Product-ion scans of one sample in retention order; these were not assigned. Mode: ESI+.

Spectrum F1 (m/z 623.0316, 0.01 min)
289.943/0.08; 291.941/0.05; 331.954/0.12; 351.960/0.08; 353.953/0.05;
393.969/0.23; 413.974/0.14; 415.974/0.11; 455.988/0.22; 457.982/0.06;
475.992/0.25; 477.986/0.40; 478.984/0.06; 540.006/1.00; 541.011/0.14;
558.015/0.35; 559.021/0.05; 623.032/0.90

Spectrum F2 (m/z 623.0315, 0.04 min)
269.937/0.04; 289.940/0.07; 290.925/0.06; 331.951/0.14; 351.960/0.10;
353.955/0.06; 393.969/0.21; 413.976/0.17; 415.973/0.12; 455.987/0.21;
457.984/0.06; 475.993/0.23; 477.988/0.41; 478.985/0.06; 540.006/1.00;
541.010/0.13; 558.015/0.34; 623.031/0.91

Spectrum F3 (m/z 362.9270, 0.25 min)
98.914/0.08; 104.994/0.77; 112.870/0.09; 112.897/0.20; 114.891/0.13;
116.990/0.09; 125.023/0.42; 143.033/0.61; 144.046/0.08; 144.102/0.10;
163.000/0.21; 166.088/0.07; 172.983/0.09; 181.008/0.52; 184.093/1.00;
202.065/0.12; 203.056/0.15; 244.080/0.69

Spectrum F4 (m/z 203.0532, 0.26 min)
97.024/0.04; 99.042/0.04; 114.068/0.08; 115.047/0.04; 144.043/0.04;
144.103/1.00; 145.107/0.11; 158.134/0.08; 159.123/0.04; 183.101/0.03;
201.117/0.03; 203.050/0.16

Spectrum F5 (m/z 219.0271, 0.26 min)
96.049/0.04; 98.065/0.05; 104.108/0.26; 109.030/0.05; 109.086/0.04;
126.066/0.05; 144.102/1.00; 144.144/0.04; 145.109/0.11; 188.126/0.04;
204.068/0.04; 217.106/0.04

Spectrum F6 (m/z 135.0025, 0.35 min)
110.034/1.00; 112.056/0.03; 118.995/0.06; 119.035/0.90; 128.046/0.05

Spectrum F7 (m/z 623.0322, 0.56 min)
125.992/0.05; 289.942/0.07; 291.937/0.05; 329.954/0.04; 331.956/0.10;
333.947/0.04; 351.958/0.09; 393.969/0.24; 413.972/0.14; 415.970/0.13;
455.987/0.21; 457.985/0.06; 475.989/0.18; 477.988/0.34; 540.003/0.91;
541.001/0.11; 558.016/0.34; 623.032/1.00

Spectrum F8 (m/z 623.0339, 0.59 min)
269.939/0.06; 287.947/0.07; 289.943/0.06; 331.955/0.12; 351.958/0.09;
353.955/0.07; 373.955/0.05; 393.969/0.29; 413.977/0.15; 415.972/0.17;
455.986/0.21; 457.984/0.08; 475.995/0.22; 477.989/0.37; 540.007/1.00;
541.009/0.11; 558.016/0.38; 623.031/0.99

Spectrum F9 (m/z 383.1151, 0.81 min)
128.045/0.05; 162.074/0.11; 186.021/0.05; 188.054/0.15; 192.025/0.06;
192.054/0.06; 202.994/0.08; 203.052/1.00; 206.072/0.12; 252.071/0.23;
278.055/0.06

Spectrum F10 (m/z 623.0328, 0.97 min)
269.939/0.05; 289.941/0.09; 331.950/0.13; 351.960/0.09; 353.956/0.07;
373.965/0.06; 393.969/0.24; 413.975/0.15; 415.973/0.14; 455.987/0.21;
457.986/0.06; 475.995/0.25; 477.988/0.38; 478.982/0.05; 540.005/1.00;
541.011/0.12; 558.018/0.30; 623.034/0.86

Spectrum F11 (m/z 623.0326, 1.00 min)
125.990/0.05; 287.948/0.05; 289.944/0.07; 291.939/0.05; 331.951/0.11;
333.948/0.05; 351.958/0.07; 393.970/0.23; 413.976/0.15; 415.972/0.14;
455.988/0.21; 457.978/0.05; 475.993/0.23; 477.989/0.39; 540.005/1.00;
541.007/0.12; 558.016/0.33; 623.032/0.90

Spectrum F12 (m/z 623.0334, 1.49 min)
287.947/0.05; 289.942/0.08; 290.928/0.05; 331.953/0.12; 351.961/0.10;
353.955/0.06; 393.969/0.24; 413.976/0.17; 415.972/0.15; 455.986/0.20;
457.977/0.07; 475.993/0.24; 477.988/0.46; 478.992/0.06; 540.005/1.00;
541.010/0.14; 558.018/0.40; 623.031/0.97

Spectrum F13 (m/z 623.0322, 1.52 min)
289.944/0.07; 291.938/0.05; 331.951/0.12; 333.950/0.05; 351.961/0.08;
353.954/0.06; 393.965/0.23; 413.974/0.14; 415.971/0.14; 455.987/0.21;
457.984/0.06; 475.992/0.24; 477.987/0.36; 478.987/0.05; 540.006/1.00;
541.013/0.11; 558.016/0.33; 623.033/0.88

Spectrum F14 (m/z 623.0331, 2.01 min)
125.990/0.06; 287.946/0.06; 289.942/0.06; 290.924/0.06; 331.952/0.10;
351.960/0.10; 393.968/0.23; 413.976/0.14; 415.971/0.15; 455.988/0.21;
457.983/0.08; 475.994/0.26; 477.989/0.40; 478.984/0.05; 540.005/1.00;
541.011/0.12; 558.016/0.35; 623.032/0.89

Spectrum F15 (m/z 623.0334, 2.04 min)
289.944/0.07; 291.941/0.05; 331.953/0.12; 333.951/0.05; 351.960/0.09;
353.957/0.06; 393.968/0.22; 395.969/0.05; 413.975/0.16; 415.973/0.13;
455.988/0.18; 457.984/0.05; 475.993/0.23; 477.988/0.40; 540.005/1.00;
541.010/0.13; 558.016/0.31; 623.030/0.89

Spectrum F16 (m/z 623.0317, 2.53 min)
287.949/0.06; 289.944/0.07; 331.955/0.14; 351.960/0.10; 373.965/0.06;
393.969/0.28; 395.967/0.07; 413.976/0.17; 415.970/0.14; 455.988/0.20;
457.982/0.07; 475.994/0.29; 477.988/0.41; 478.987/0.06; 540.006/1.00;
541.005/0.13; 558.017/0.36; 623.033/0.89

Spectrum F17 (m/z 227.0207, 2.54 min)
109.051/0.47; 154.973/0.50; 164.056/0.39; 168.064/0.42; 188.949/0.57;
192.986/1.00; 209.048/0.49

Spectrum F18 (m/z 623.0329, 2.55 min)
287.947/0.06; 289.942/0.06; 311.949/0.05; 331.954/0.10; 351.961/0.10;
353.950/0.06; 393.970/0.26; 413.977/0.17; 415.975/0.14; 455.987/0.20;
457.985/0.06; 475.993/0.24; 477.988/0.43; 478.989/0.06; 540.006/1.00;
541.006/0.14; 558.016/0.33; 623.032/0.97

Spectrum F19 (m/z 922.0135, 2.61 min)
135.006/0.01; 201.158/0.01; 262.085/0.01; 279.953/0.01; 301.071/0.23;
302.068/0.02; 303.065/0.01; 488.109/0.01; 565.981/0.01; 678.994/0.01;
738.836/0.01; 749.079/0.01; 789.854/0.01; 789.985/0.03; 790.987/0.01;
922.014/1.00

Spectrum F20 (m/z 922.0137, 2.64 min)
118.974/0.01; 226.026/0.01; 279.092/0.01; 301.074/0.32; 302.075/0.07;
303.007/0.01; 303.067/0.03; 342.923/0.01; 371.346/0.01; 607.077/0.01;
677.949/0.03; 686.438/0.01; 703.235/0.01; 716.893/0.01; 743.024/0.01;
790.005/0.02; 922.012/1.00

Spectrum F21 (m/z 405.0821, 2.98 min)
99.045/0.02; 99.084/0.02; 113.021/0.03; 157.066/0.10; 158.065/0.04;
171.085/0.03; 185.053/0.16; 185.089/0.04; 186.055/0.03; 221.131/0.02;
228.976/0.05; 229.049/1.00; 230.047/0.06; 231.051/0.03; 244.961/0.02;
271.059/0.03; 331.094/0.02; 359.252/0.03

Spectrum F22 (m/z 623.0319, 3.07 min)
289.943/0.06; 290.927/0.05; 331.952/0.11; 333.947/0.05; 351.958/0.08;
353.953/0.05; 393.969/0.26; 413.976/0.12; 415.972/0.15; 455.984/0.20;
457.983/0.07; 475.993/0.22; 477.987/0.36; 540.005/1.00; 541.011/0.14;
558.015/0.31; 559.020/0.05; 623.032/0.93

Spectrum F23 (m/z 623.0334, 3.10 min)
274.935/0.05; 287.946/0.05; 289.943/0.09; 331.952/0.13; 351.956/0.08;
353.957/0.05; 393.971/0.25; 413.978/0.15; 415.973/0.13; 455.986/0.20;
457.986/0.08; 475.993/0.23; 477.990/0.41; 478.986/0.05; 540.006/1.00;
541.008/0.12; 558.017/0.35; 623.031/0.99

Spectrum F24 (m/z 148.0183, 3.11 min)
104.948/0.39; 116.962/0.58; 117.058/0.50; 118.058/1.00; 120.034/0.47;
133.003/0.44

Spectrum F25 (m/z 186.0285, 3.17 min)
132.963/0.04; 133.011/0.08; 142.161/0.03; 149.043/0.20; 150.047/0.04;
150.979/0.04; 151.023/0.16; 167.006/0.10; 167.056/0.54; 168.054/0.18;
168.982/0.16; 169.037/1.00; 170.030/0.09; 171.030/0.08

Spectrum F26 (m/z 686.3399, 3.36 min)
126.054/0.20; 138.056/0.60; 144.065/0.20; 168.063/0.35; 186.073/0.41;
204.022/0.06; 204.086/1.00; 205.089/0.08; 215.998/0.06; 222.095/0.08;
271.200/0.12; 276.019/0.09; 295.947/0.06; 355.970/0.06; 358.013/0.06;
373.987/0.09; 514.279/0.06; 622.029/0.07

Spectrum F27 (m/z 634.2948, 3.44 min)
111.062/0.06; 126.056/0.24; 138.054/1.00; 139.060/0.13; 144.066/0.27;
147.116/0.07; 168.064/0.68; 186.075/0.52; 187.072/0.10; 201.112/0.06;
204.087/0.95; 283.107/0.07; 297.214/0.14; 317.186/0.06; 333.156/0.07;
492.274/0.12; 524.188/0.06; 617.281/0.08

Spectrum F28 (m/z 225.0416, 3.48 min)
156.011/0.01; 169.040/0.01; 171.017/0.01; 189.016/0.01; 190.965/0.01;
191.003/0.05; 192.001/0.01; 192.985/0.01; 194.975/0.01; 196.972/0.02;
198.998/0.01; 206.977/0.01; 207.029/0.07; 208.033/0.04; 209.013/0.08;
210.016/0.01; 210.991/0.01; 225.043/1.00

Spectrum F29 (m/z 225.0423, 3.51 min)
107.087/0.01; 109.105/0.02; 132.970/0.02; 149.024/0.02; 169.037/0.03;
175.993/0.02; 191.000/0.06; 192.011/0.03; 192.978/0.02; 196.977/0.02;
207.030/0.09; 208.002/0.02; 208.036/0.02; 209.017/0.06; 210.011/0.02;
213.009/0.02; 214.970/0.01; 225.043/1.00

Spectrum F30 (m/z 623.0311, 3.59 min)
125.991/0.05; 287.945/0.05; 289.944/0.08; 329.961/0.05; 331.953/0.14;
351.957/0.11; 353.956/0.05; 393.969/0.24; 413.977/0.15; 415.973/0.13;
455.988/0.18; 457.982/0.07; 475.994/0.25; 477.987/0.37; 540.006/1.00;
541.008/0.13; 558.016/0.28; 623.031/0.85

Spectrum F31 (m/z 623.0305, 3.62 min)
289.944/0.06; 329.959/0.05; 331.952/0.14; 351.960/0.10; 393.970/0.27;
395.968/0.05; 413.975/0.17; 415.971/0.17; 455.984/0.20; 457.983/0.06;
475.990/0.23; 477.989/0.38; 478.991/0.06; 540.005/1.00; 541.005/0.13;
558.016/0.36; 559.023/0.05; 623.032/0.89

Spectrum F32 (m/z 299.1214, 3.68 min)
95.092/0.02; 133.065/0.03; 199.099/0.02; 226.073/0.02; 250.966/0.04;
258.960/0.02; 266.999/0.26; 267.978/0.02; 268.977/0.96; 269.943/0.02;
269.979/0.09; 270.959/0.03; 276.942/0.02; 284.939/0.03; 285.010/1.00;
286.016/0.12; 286.987/0.05; 288.965/0.02

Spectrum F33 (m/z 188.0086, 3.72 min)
102.024/0.05; 130.058/0.06; 144.069/0.09; 155.062/0.05; 157.044/0.04;
157.066/0.06; 159.092/0.12; 167.060/0.04; 169.035/0.12; 170.075/0.12;
171.077/0.29; 184.083/0.11; 186.063/0.09; 186.102/1.00

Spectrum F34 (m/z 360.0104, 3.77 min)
163.077/0.05; 255.085/0.02; 301.188/0.02; 326.904/0.03; 326.961/0.13;
327.975/0.04; 328.906/0.02; 328.938/0.04; 342.173/0.02; 342.995/0.04;
343.988/0.03; 344.882/0.02; 344.974/1.00; 345.874/0.03; 345.973/0.26;
346.961/0.30; 347.947/0.09; 348.925/0.03

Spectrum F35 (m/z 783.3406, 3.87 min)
126.020/0.02; 126.055/0.21; 138.055/0.43; 139.063/0.04; 144.065/0.13;
168.066/0.25; 169.068/0.03; 186.075/0.37; 187.081/0.03; 204.041/0.04;
204.086/1.00; 205.089/0.07; 215.182/0.02; 222.094/0.02; 339.276/0.03;
464.278/0.10; 465.288/0.04; 570.234/0.02

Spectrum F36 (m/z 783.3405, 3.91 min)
126.056/0.14; 127.059/0.02; 138.055/0.47; 139.060/0.04; 140.068/0.02;
144.061/0.07; 168.064/0.24; 169.067/0.03; 184.068/0.03; 186.075/0.47;
187.076/0.04; 204.087/1.00; 205.089/0.09; 222.098/0.02; 382.210/0.03;
464.275/0.11; 465.284/0.04; 466.287/0.03

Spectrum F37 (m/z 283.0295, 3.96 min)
97.068/0.04; 98.976/0.13; 116.984/0.05; 117.070/0.04; 131.090/0.05;
134.997/0.05; 213.161/0.12; 232.999/0.04; 240.946/0.05; 250.970/0.10;
261.029/0.07; 267.000/0.18; 268.977/1.00; 269.978/0.31; 270.899/0.04;
270.952/0.06; 270.976/0.14; 276.972/0.04

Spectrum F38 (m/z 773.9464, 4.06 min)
126.022/0.01; 208.064/0.01; 227.143/0.01; 319.240/0.03; 337.250/0.15;
338.255/0.04; 462.265/1.00; 463.269/0.30; 464.267/0.08; 465.269/0.02;
480.276/0.42; 481.280/0.13; 482.277/0.04; 498.287/0.28; 499.290/0.09;
500.288/0.03; 516.297/0.11; 517.301/0.03

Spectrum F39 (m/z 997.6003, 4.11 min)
335.237/0.11; 337.252/0.18; 338.256/0.06; 410.268/0.26; 411.271/0.08;
428.279/0.40; 429.279/0.11; 446.288/0.33; 447.294/0.11; 462.265/1.00;
463.270/0.29; 464.295/0.33; 465.300/0.07; 480.278/0.34; 481.279/0.09;
482.310/0.24; 483.314/0.06; 498.289/0.16

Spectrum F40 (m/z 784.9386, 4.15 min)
337.249/0.14; 395.257/0.04; 413.262/0.07; 462.266/0.78; 463.269/0.26;
464.268/0.08; 480.277/0.39; 481.280/0.09; 482.276/0.04; 498.286/0.20;
499.292/0.07; 502.259/0.08; 516.305/0.08; 520.268/0.18; 521.277/0.08;
538.280/1.00; 539.282/0.30; 540.278/0.09

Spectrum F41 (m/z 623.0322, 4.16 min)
289.942/0.06; 290.926/0.04; 331.952/0.11; 333.950/0.04; 351.958/0.09;
353.957/0.05; 393.967/0.20; 413.977/0.13; 415.972/0.14; 455.986/0.19;
457.979/0.06; 475.993/0.22; 477.990/0.40; 478.985/0.05; 540.005/0.91;
541.008/0.12; 558.016/0.32; 623.032/1.00

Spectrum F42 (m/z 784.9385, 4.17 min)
337.249/0.13; 338.255/0.04; 413.266/0.07; 462.265/0.93; 463.269/0.29;
464.265/0.11; 480.277/0.38; 481.277/0.10; 498.289/0.22; 499.289/0.05;
502.257/0.09; 516.300/0.09; 520.269/0.20; 521.273/0.07; 538.281/1.00;
539.284/0.28; 540.283/0.08; 541.282/0.03

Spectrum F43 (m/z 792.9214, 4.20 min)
319.241/0.05; 337.249/0.19; 462.265/1.00; 463.268/0.28; 464.266/0.09;
480.276/0.32; 481.283/0.11; 482.278/0.05; 498.289/0.18; 499.295/0.07;
500.209/0.10; 516.295/0.06; 518.222/0.05; 520.272/0.05; 538.278/0.14;
539.279/0.04; 554.249/0.10; 555.250/0.05

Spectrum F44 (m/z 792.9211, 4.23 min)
319.247/0.04; 337.252/0.27; 338.249/0.05; 462.265/1.00; 463.267/0.29;
464.268/0.11; 480.273/0.33; 481.284/0.13; 498.286/0.18; 499.291/0.06;
500.209/0.11; 501.219/0.05; 516.303/0.06; 520.277/0.07; 538.284/0.22;
539.267/0.05; 539.295/0.05; 554.253/0.06

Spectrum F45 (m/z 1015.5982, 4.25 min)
319.232/0.03; 337.204/0.02; 337.252/0.15; 338.256/0.05; 462.266/1.00;
463.265/0.26; 464.277/0.52; 465.287/0.16; 466.285/0.05; 480.201/0.03;
480.275/0.37; 481.278/0.11; 482.289/0.11; 483.302/0.03; 498.286/0.27;
499.286/0.07; 516.302/0.11; 517.303/0.03

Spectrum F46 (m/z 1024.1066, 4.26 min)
446.286/0.08; 462.191/0.07; 462.265/0.91; 463.271/0.25; 464.280/0.40;
465.274/0.09; 480.278/0.90; 481.280/0.30; 482.284/0.20; 498.284/1.00;
499.289/0.31; 500.287/0.11; 516.297/0.79; 517.303/0.21; 518.302/0.08;
538.283/0.12; 997.593/0.06; 1015.604/0.06

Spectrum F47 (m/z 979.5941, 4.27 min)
319.240/0.02; 335.237/0.03; 337.251/0.16; 338.255/0.04; 410.268/0.04;
428.278/0.07; 446.288/0.18; 447.292/0.05; 462.266/1.00; 463.269/0.29;
464.293/0.16; 465.302/0.05; 480.276/0.39; 481.280/0.11; 482.277/0.03;
498.287/0.20; 499.292/0.06; 516.296/0.07

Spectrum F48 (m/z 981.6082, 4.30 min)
126.022/0.02; 319.245/0.03; 337.251/0.18; 338.252/0.06; 410.263/0.03;
428.276/0.04; 446.288/0.07; 447.287/0.03; 462.265/1.00; 463.270/0.28;
464.288/0.13; 465.277/0.03; 480.278/0.33; 481.280/0.10; 482.276/0.03;
498.289/0.17; 499.287/0.05; 516.287/0.04

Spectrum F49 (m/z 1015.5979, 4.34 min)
337.248/0.13; 338.255/0.07; 428.272/0.06; 462.267/1.00; 463.205/0.06;
463.270/0.28; 464.203/0.05; 464.282/0.63; 465.287/0.16; 480.275/0.44;
481.281/0.14; 482.286/0.15; 498.287/0.21; 499.284/0.06; 504.291/0.07;
516.298/0.06; 538.279/0.06; 554.250/0.05

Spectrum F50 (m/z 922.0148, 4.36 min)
337.250/0.07; 352.156/0.02; 462.225/0.03; 462.268/0.21; 463.255/0.06;
465.284/0.01; 480.279/0.05; 481.283/0.02; 498.285/0.03; 538.289/0.01;
554.240/0.02; 565.954/0.02; 566.946/0.02; 677.985/0.03; 789.935/0.03;
789.999/0.04; 913.453/0.01; 922.014/1.00

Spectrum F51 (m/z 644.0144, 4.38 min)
184.078/0.09; 213.168/0.06; 215.185/0.08; 253.193/0.07; 337.249/0.08;
379.302/0.13; 397.323/0.07; 414.294/0.11; 415.307/0.12; 433.313/0.07;
472.308/0.06; 536.195/0.07; 554.242/1.00; 555.189/0.12; 555.242/0.18;
572.237/0.11; 573.261/0.09; 644.011/0.15

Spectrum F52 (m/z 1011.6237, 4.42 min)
337.252/0.19; 442.293/1.00; 443.296/0.30; 460.304/0.80; 461.307/0.25;
462.270/0.38; 463.270/0.10; 478.315/0.64; 479.320/0.22; 480.275/0.34;
481.277/0.10; 496.326/0.91; 497.330/0.26; 498.287/0.55; 499.288/0.17;
518.309/0.88; 519.311/0.23; 520.269/0.14

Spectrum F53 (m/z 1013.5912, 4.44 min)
337.252/0.11; 355.262/0.12; 442.295/0.19; 460.305/0.10; 462.265/0.38;
463.272/0.13; 478.310/0.08; 480.276/0.61; 481.280/0.19; 482.282/0.07;
496.328/0.10; 498.286/1.00; 499.288/0.29; 500.289/0.10; 502.256/0.07;
518.310/0.11; 520.270/0.55; 521.274/0.10

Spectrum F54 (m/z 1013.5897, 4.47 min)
337.253/0.20; 355.263/0.06; 414.295/0.07; 462.268/1.00; 463.268/0.22;
464.278/0.48; 465.287/0.14; 478.261/0.06; 480.276/0.60; 481.276/0.16;
482.286/0.13; 498.290/0.50; 499.287/0.14; 500.299/0.07; 513.340/0.09;
514.346/0.05; 516.306/0.06; 520.263/0.08

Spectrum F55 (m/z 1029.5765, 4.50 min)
339.269/0.09; 414.299/0.72; 415.303/0.25; 432.309/0.28; 433.312/0.09;
450.321/0.08; 462.265/0.07; 464.282/1.00; 465.285/0.33; 466.281/0.10;
480.276/0.27; 481.279/0.08; 482.292/0.23; 483.295/0.06; 498.287/0.09;
500.301/0.17; 520.265/0.04; 522.280/0.05

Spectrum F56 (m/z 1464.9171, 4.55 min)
412.283/0.08; 430.293/0.21; 448.300/0.26; 464.277/0.09; 466.218/0.08;
466.315/1.00; 467.310/0.23; 482.293/0.13; 500.303/0.59; 501.308/0.20;
931.613/0.16; 932.628/0.10; 965.613/0.74; 966.623/0.51; 967.622/0.19;
968.629/0.06; 999.599/0.15; 1000.601/0.09

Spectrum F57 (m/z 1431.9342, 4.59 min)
412.282/0.12; 430.295/0.30; 431.300/0.09; 448.304/0.30; 449.308/0.09;
464.284/0.13; 466.315/1.00; 467.319/0.30; 468.317/0.05; 482.294/0.12;
483.295/0.04; 500.305/0.32; 501.308/0.10; 931.629/0.09; 932.636/0.06;
965.616/0.43; 966.620/0.23; 967.617/0.10

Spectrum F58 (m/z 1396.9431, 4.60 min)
337.250/0.04; 412.280/0.21; 413.282/0.07; 430.289/0.43; 431.289/0.13;
448.303/0.49; 449.299/0.10; 464.286/0.12; 466.311/1.00; 467.217/0.04;
467.319/0.35; 468.315/0.05; 482.282/0.06; 500.291/0.11; 502.268/0.04;
931.638/0.10; 932.626/0.11; 999.616/0.04

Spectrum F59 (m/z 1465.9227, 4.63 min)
412.282/0.09; 430.294/0.26; 431.296/0.08; 448.304/0.28; 449.306/0.09;
464.281/0.31; 465.287/0.10; 466.314/1.00; 467.318/0.29; 482.292/0.31;
500.303/0.91; 501.304/0.25; 502.304/0.08; 965.616/0.95; 966.619/0.56;
967.618/0.19; 999.603/0.28; 1000.609/0.15

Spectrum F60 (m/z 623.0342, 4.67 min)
287.946/0.06; 289.944/0.08; 331.954/0.13; 351.958/0.09; 353.954/0.06;
373.965/0.05; 393.970/0.22; 413.974/0.16; 415.972/0.15; 455.986/0.19;
457.982/0.07; 475.995/0.24; 477.990/0.39; 478.986/0.05; 540.007/1.00;
541.012/0.13; 558.016/0.33; 623.031/0.92

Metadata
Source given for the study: animalia
Mass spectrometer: maXis
Preparation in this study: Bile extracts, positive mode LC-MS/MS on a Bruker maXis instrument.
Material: bile
Method: positive mode LC-MS/MS, maXis
Data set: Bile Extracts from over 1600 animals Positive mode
